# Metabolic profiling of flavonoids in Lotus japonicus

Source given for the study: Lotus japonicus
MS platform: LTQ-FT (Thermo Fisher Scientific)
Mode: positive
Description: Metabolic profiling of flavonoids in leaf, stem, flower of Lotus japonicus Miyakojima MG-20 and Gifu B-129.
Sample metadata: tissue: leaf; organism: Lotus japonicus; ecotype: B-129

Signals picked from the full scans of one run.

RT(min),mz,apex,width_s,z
8.20,1104.7061,1.6e4,93,-
8.20,1119.6833,6.9e3,100,-
8.20,295.2674,6.4e3,51,-
8.20,818.9593,4.1e3,62,-
8.20,367.2369,3.2e3,16,-
8.27,1101.6562,3.1e4,276,-
8.27,540.6128,7.9e3,86,3
8.27,559.8696,5.4e3,47,-
8.27,573.8812,4.3e3,31,-
8.27,203.0929,3.8e3,106,-
8.34,235.1805,2.0e4,52,-
8.34,380.0276,6.1e3,99,-
8.34,322.2953,5.0e3,51,-
8.34,308.0005,4.7e3,28,-
8.40,236.1838,6.3e3,40,-
8.40,252.2169,4.8e3,20,-
8.40,1124.6084,4.4e3,28,-
8.47,1121.7333,6.1e3,86,-
8.53,570.3285,2.4e4,86,-
8.53,255.0975,1.4e4,24,-
8.53,1105.7082,4.3e3,40,-
8.60,367.5686,4.0e3,68,-
8.67,287.1619,1.6e4,24,-
8.67,271.1879,1.5e4,24,-
8.74,304.6410,1.2e4,56,-
8.74,379.8899,6.1e3,44,-
8.80,562.3339,1.1e4,101,-
8.80,405.4592,8.7e3,107,-
8.87,559.3540,6.0e3,155,-
8.87,367.2355,3.3e3,40,-
8.87,609.3000,2.5e3,20,-
8.93,287.1618,1.5e4,24,-
8.93,379.0386,1.3e4,77,-
8.93,374.5572,6.9e3,52,3
8.93,377.0362,4.3e3,28,-
9.00,374.5653,6.6e3,138,3
9.07,294.2639,1.6e4,49,-
9.07,810.8952,1.2e4,244,-
9.07,207.1589,8.1e3,24,-
9.07,1123.6042,7.4e3,104,1
9.07,812.9898,5.0e3,20,-
9.13,540.6127,9.6e3,45,-
9.20,322.2955,5.7e3,60,-
9.27,224.1854,8.6e3,37,-
9.41,1124.6407,3.1e4,241,1
9.41,562.3420,2.3e4,280,-
9.41,811.9198,1.5e4,111,-
9.41,810.3928,1.4e4,192,1
9.41,561.8322,1.4e4,307,-
9.41,267.2357,7.8e3,49,-
9.41,374.8914,5.6e3,122,-
9.41,609.2591,5.1e3,40,-
9.48,405.2082,1.3e4,142,-
9.48,250.2092,8.2e3,61,-
9.48,380.2211,5.6e3,65,-
9.54,305.1423,5.8e3,45,-
9.54,374.9000,4.2e3,118,-
9.61,287.1618,2.0e4,41,-
9.61,376.0330,1.0e4,28,-
9.61,207.1591,8.2e3,49,-
9.61,381.1327,5.9e3,28,-
9.81,294.2640,1.5e4,61,-
9.81,378.0305,1.1e4,78,-
9.81,821.4061,7.6e3,33,-
9.88,235.1804,1.3e4,33,-
9.88,224.1854,7.8e3,49,-
9.88,405.7094,4.4e3,37,-
9.95,405.4591,5.7e3,82,-
9.95,267.2360,5.4e3,42,-
10.09,280.9204,3.6e3,33,-
10.09,562.8496,2.5e3,33,-
10.16,224.1857,8.2e3,50,-
10.23,374.5574,6.7e3,54,-
10.23,380.2159,5.2e3,134,-
10.30,570.3152,7.6e3,33,-
10.30,1121.7316,6.9e3,69,-
10.38,287.1619,2.0e4,59,-
10.38,271.1880,1.8e4,106,-
10.38,1126.6364,4.5e3,29,-
10.43,570.8370,5.6e3,37,-
10.43,245.1152,4.6e3,49,-
10.50,380.2185,6.5e3,45,-
10.50,207.1591,5.6e3,48,-
10.57,570.3272,3.1e4,126,2
10.57,379.8902,8.9e3,20,3
10.57,553.2616,7.9e3,19,-
10.57,374.5563,6.8e3,70,-
10.57,305.1419,4.8e3,139,-
10.63,562.8376,1.1e4,16,-
10.63,284.9129,6.2e3,28,-
10.63,284.9159,3.7e3,19,-
10.70,559.8636,6.1e3,133,-
10.77,540.6125,2.0e4,33,-
10.77,294.2637,1.2e4,22,-
10.84,235.1804,1.9e4,38,-
10.84,438.9806,1.6e4,21,-
10.84,437.9728,1.6e4,21,-
10.84,210.0604,1.4e4,13,-
10.84,562.3341,1.1e4,144,-
10.84,380.0270,5.4e3,27,-
10.88,550.8489,2.4e4,70,-
10.88,829.0320,2.2e4,25,-
10.88,215.0162,1.2e4,13,-
10.88,550.8419,1.2e4,46,2
10.88,405.2081,6.5e3,87,-
10.88,299.5294,6.3e3,11,-
10.88,1123.6055,5.0e3,27,-
10.93,307.5180,2.2e4,21,-
10.93,500.0485,2.1e4,18,-
10.93,307.5192,1.7e4,21,-
10.93,304.6409,1.6e4,359,-
10.93,409.0195,1.5e4,21,-
10.93,407.0434,1.4e4,15,-
10.93,807.0623,1.3e4,21,-
10.93,234.0609,9.7e3,11,-
10.93,423.0176,7.2e3,8,-
10.93,202.0168,6.8e3,18,-
10.93,1125.6416,6.5e3,25,-
10.93,367.2388,5.7e3,15,-
10.93,381.0363,4.7e3,35,-
10.98,235.1804,1.7e4,18,-
10.98,427.0739,1.5e4,11,-
10.98,483.0295,1.4e4,21,-
10.98,441.9789,1.3e4,25,-
10.98,637.0173,1.1e4,21,-
10.98,205.0132,6.5e3,17,-
10.98,374.8996,4.3e3,29,-
10.98,205.0110,3.9e3,11,-
11.02,845.0089,2.6e4,27,1
11.02,294.2637,1.3e4,18,-
11.02,307.5150,9.3e3,21,-
11.07,562.8443,8.3e3,66,-
11.07,634.0087,6.2e3,18,-
11.07,408.0348,5.6e3,11,-
11.12,814.9878,1.1e4,19,-
11.12,316.0513,6.6e3,19,-
11.12,367.2303,5.6e3,23,-
11.12,405.4580,5.4e3,97,-
11.18,250.2091,8.0e3,30,-
11.22,294.2638,1.3e4,22,-
11.22,224.1858,6.1e3,107,-
11.22,1119.6825,4.6e3,65,-
11.29,570.3151,7.9e3,31,-
11.29,207.1591,7.8e3,56,-
11.29,379.8894,7.1e3,19,-
11.36,405.2017,4.7e3,54,-
11.42,379.8814,7.0e3,30,-
11.42,1118.6803,7.0e3,93,-
11.42,288.1651,5.5e3,20,-
11.57,617.0875,1.6e4,34,-
11.57,232.5211,1.3e4,18,-
11.57,391.2845,7.1e3,51,-
11.57,559.3623,6.9e3,110,2
11.64,829.0322,2.3e4,15,-
11.64,652.9882,2.0e4,30,-
11.64,307.5182,1.8e4,15,-
11.64,379.0387,1.3e4,130,-
11.64,816.9851,1.2e4,26,-
11.64,307.5149,7.3e3,11,-
11.68,235.1805,1.8e4,46,-
11.68,294.2640,1.7e4,54,-
11.74,318.0135,4.5e3,18,-
11.79,550.8409,6.8e3,65,-
11.79,245.1149,6.8e3,26,-
11.86,267.2358,4.8e3,45,-
11.92,380.2166,8.2e3,42,-
11.92,250.2094,8.2e3,113,-
11.99,378.0301,1.1e4,38,-
12.06,266.2325,2.6e4,31,-
12.06,553.2616,1.2e4,58,-
12.06,405.4595,6.2e3,115,-
12.06,380.0268,3.5e3,65,-
12.13,284.9126,4.5e3,42,-
12.19,1142.6150,8.8e3,35,-
12.19,609.2592,3.6e3,58,-
12.25,271.1880,1.5e4,124,-
12.25,207.1590,8.0e3,45,-
12.25,553.5962,7.2e3,52,-
12.25,305.1419,4.6e3,161,-
12.37,266.2325,2.5e4,29,-
12.37,496.1235,1.5e4,26,-
12.43,360.0538,6.6e3,14,-
12.56,284.9133,5.6e3,116,-
12.56,305.1426,5.0e3,86,-
12.62,294.2639,1.0e4,33,-
12.68,380.2214,8.9e3,212,-
12.68,374.5641,2.9e3,33,-
12.87,360.0629,2.6e4,14,-
12.87,379.8900,1.3e4,121,-
12.87,1139.5778,1.2e4,311,-
12.93,317.0832,1.4e4,26,-
12.93,1126.6379,5.8e3,205,-
13.05,304.6427,9.6e3,27,-
13.19,380.1124,2.6e4,20,-
13.19,1104.7071,1.2e4,41,-
13.19,569.8470,3.8e3,72,-
13.26,496.1235,3.0e4,12,-
13.26,609.2685,2.3e4,231,-
13.26,376.0554,1.9e4,12,-
13.26,1120.7303,1.4e4,49,-
